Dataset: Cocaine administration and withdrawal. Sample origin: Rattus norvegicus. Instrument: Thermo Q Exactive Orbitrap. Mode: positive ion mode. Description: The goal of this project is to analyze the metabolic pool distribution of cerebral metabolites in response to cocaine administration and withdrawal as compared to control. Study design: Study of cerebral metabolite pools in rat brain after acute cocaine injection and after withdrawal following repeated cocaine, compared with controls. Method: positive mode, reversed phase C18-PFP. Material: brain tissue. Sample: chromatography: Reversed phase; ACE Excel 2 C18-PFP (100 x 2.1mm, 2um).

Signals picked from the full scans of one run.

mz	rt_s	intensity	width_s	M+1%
572.9	37	2.5e4	6	-
232.1	37	9.1e4	3	-
587.8	37	7.8e4	3	-
999.5	37	6.5e4	2	-
716.5	37	6.2e4	3	-
845.7	37	5.5e4	4	-
861.4	37	5.4e4	3	-
655.7	37	5.4e4	3	56
614.6	37	5.3e4	2	61
895.7	37	5.1e4	2	-
535.8	37	5.0e4	3	-
383.9	37	4.8e4	3	-
284.1	37	4.6e4	3	-
589.3	37	4.5e4	2	-
579.8	37	4.4e4	4	-
985.1	37	4.4e4	3	-
768.7	37	4.2e4	3	-
678.0	37	4.1e4	3	-
760.0	37	4.1e4	2	61
894.5	37	4.1e4	4	-
627.9	37	4.0e4	4	-
874.1	37	4.0e4	4	-
630.0	37	4.0e4	5	-
766.6	37	3.9e4	3	-
762.5	37	3.9e4	4	-
661.5	37	3.9e4	4	-
605.0	37	3.8e4	5	-
886.7	37	3.8e4	5	-
926.6	37	3.7e4	4	-
666.2	37	3.7e4	3	-
712.9	37	3.5e4	2	-
784.7	37	3.5e4	3	-
875.4	37	3.5e4	2	-
789.7	37	3.4e4	4	-
858.8	37	3.4e4	3	-
667.8	37	3.3e4	4	-
742.3	37	3.3e4	3	-
657.6	37	3.2e4	3	-
583.0	37	3.2e4	5	-
514.5	37	3.2e4	3	-
822.9	37	3.2e4	5	-
344.9	37	3.1e4	2	-
542.0	37	3.1e4	3	-
905.8	37	3.1e4	4	-
565.9	37	3.0e4	6	-
467.3	37	3.0e4	2	-
552.8	37	2.8e4	7	-
556.8	37	2.8e4	5	-
739.2	37	2.8e4	5	-
905.0	37	2.7e4	4	-
668.8	37	2.6e4	2	-
602.1	37	2.6e4	4	-
553.8	37	2.6e4	3	-
670.8	37	2.4e4	3	-
944.6	37	1.0e5	2	42
296.9	37	9.1e4	1	-
84.2	37	8.5e4	1	-
280.9	37	7.5e4	1	-
852.5	37	7.0e4	3	-
909.7	37	7.0e4	2	62
939.8	37	6.6e4	2	76
874.7	37	6.5e4	2	-
786.4	37	6.2e4	3	76
961.9	37	6.2e4	3	67
933.8	37	6.0e4	3	-
876.2	37	6.0e4	3	-
930.7	37	5.9e4	2	-
862.0	37	5.9e4	2	-
626.8	37	5.8e4	2	-
989.5	37	5.8e4	4	84
537.8	37	5.8e4	2	-
600.2	37	5.8e4	3	54
767.2	37	5.7e4	2	-
898.5	37	5.7e4	3	82
605.8	37	5.7e4	3	59
988.5	37	5.4e4	3	-
922.3	37	5.4e4	2	84
921.4	37	5.3e4	2	-
745.4	37	5.3e4	3	-
869.1	37	5.3e4	3	84
692.4	37	5.2e4	4	-
652.9	37	5.1e4	1	46
866.2	37	5.1e4	2	-
742.9	37	5.0e4	3	-
779.4	37	5.0e4	3	56
806.2	37	5.0e4	3	-
773.8	37	5.0e4	3	-
525.8	37	4.9e4	2	-
703.7	37	4.9e4	4	-
803.9	37	4.9e4	3	-
956.7	37	4.9e4	1	-
937.8	37	4.8e4	1	-
972.3	37	4.8e4	2	-
845.0	37	4.8e4	3	-
982.9	37	4.7e4	4	76
753.0	37	4.7e4	3	57
672.7	37	4.7e4	3	-
613.8	37	4.6e4	3	-
846.2	37	4.6e4	5	-
586.1	37	4.6e4	3	-
976.8	37	4.6e4	4	-
747.6	37	4.5e4	3	-
816.0	37	4.4e4	1	-
807.4	37	4.4e4	3	-
782.7	37	4.4e4	3	-
751.9	37	4.4e4	3	-
723.7	37	4.4e4	4	-
984.5	37	4.4e4	3	89
876.9	37	4.4e4	4	-
828.5	37	4.3e4	1	78
136.3	37	4.2e4	3	-
996.0	37	4.2e4	3	88
623.0	37	4.2e4	2	-
839.9	37	4.2e4	3	-
570.6	37	4.2e4	3	-
364.7	37	4.2e4	3	-
480.8	37	4.2e4	4	-
718.0	37	4.2e4	3	-
892.5	37	4.1e4	4	79
316.0	37	4.1e4	2	-
675.7	37	4.1e4	3	67
777.5	37	4.1e4	2	74
833.3	37	4.1e4	2	-
726.8	37	4.0e4	2	64
618.9	37	4.0e4	7	-
849.4	37	4.0e4	3	-
560.7	37	4.0e4	5	-
540.0	37	4.0e4	3	-
820.2	37	3.9e4	3	-
682.3	37	3.9e4	6	69
705.0	37	3.9e4	2	-
791.1	37	3.9e4	4	-
987.1	37	3.9e4	3	-
979.9	37	3.9e4	4	-
660.7	37	3.8e4	4	-
557.9	37	3.8e4	3	-
646.0	37	3.7e4	3	-
659.1	37	3.7e4	3	-
709.3	37	3.7e4	3	-
724.9	37	3.7e4	3	-
685.9	37	3.6e4	1	-
711.0	37	3.5e4	5	-
536.9	37	3.5e4	3	-
936.6	37	3.5e4	5	-
772.5	37	3.5e4	4	-
590.0	37	3.4e4	4	-
673.7	37	3.4e4	3	-
584.0	37	3.3e4	4	-
802.6	37	3.3e4	3	-
611.9	37	3.3e4	5	-
740.8	37	3.3e4	6	76
836.6	37	3.2e4	3	-
674.6	37	3.2e4	2	-
559.7	37	3.2e4	1	-
736.1	37	3.1e4	3	-
788.4	37	3.0e4	3	-
218.1	37	3.0e4	4	-
954.8	37	3.0e4	4	-
711.8	37	2.9e4	5	-
523.8	37	2.9e4	2	-
569.7	37	2.9e4	3	-
602.9	37	2.8e4	7	-
737.0	37	2.8e4	5	-
617.2	37	2.7e4	3	-
531.7	37	2.4e4	3	-
196.1	37	2.4e4	3	-
164.1	38	1.1e5	1	-
246.2	38	8.0e4	1	-
997.8	38	7.6e4	3	60
918.4	38	7.4e4	3	42
817.9	38	7.4e4	2	-
974.6	38	6.9e4	2	57
857.0	38	6.5e4	3	-
907.8	38	6.5e4	3	58
933.2	38	6.5e4	2	70
884.3	38	6.4e4	3	-
100.2	38	6.3e4	1	-
812.3	38	6.2e4	3	-
733.9	38	6.1e4	3	62
792.5	38	6.1e4	3	43
882.0	38	6.1e4	3	61
901.0	38	6.1e4	2	-
954.2	38	6.0e4	3	-
935.0	38	5.9e4	3	-
206.3	38	5.7e4	2	-
890.5	38	5.6e4	3	65
770.0	38	5.6e4	2	-
938.6	38	5.5e4	3	-
887.6	38	5.4e4	3	60
942.6	38	5.3e4	2	75
853.0	38	5.3e4	4	60
748.8	38	5.3e4	3	-
994.6	38	5.3e4	2	-
968.0	38	5.1e4	2	77
878.3	38	5.1e4	3	-
799.7	38	5.1e4	4	-
865.7	38	5.0e4	3	-
638.3	38	4.9e4	2	-
841.3	38	4.9e4	3	-
927.3	38	4.9e4	3	81
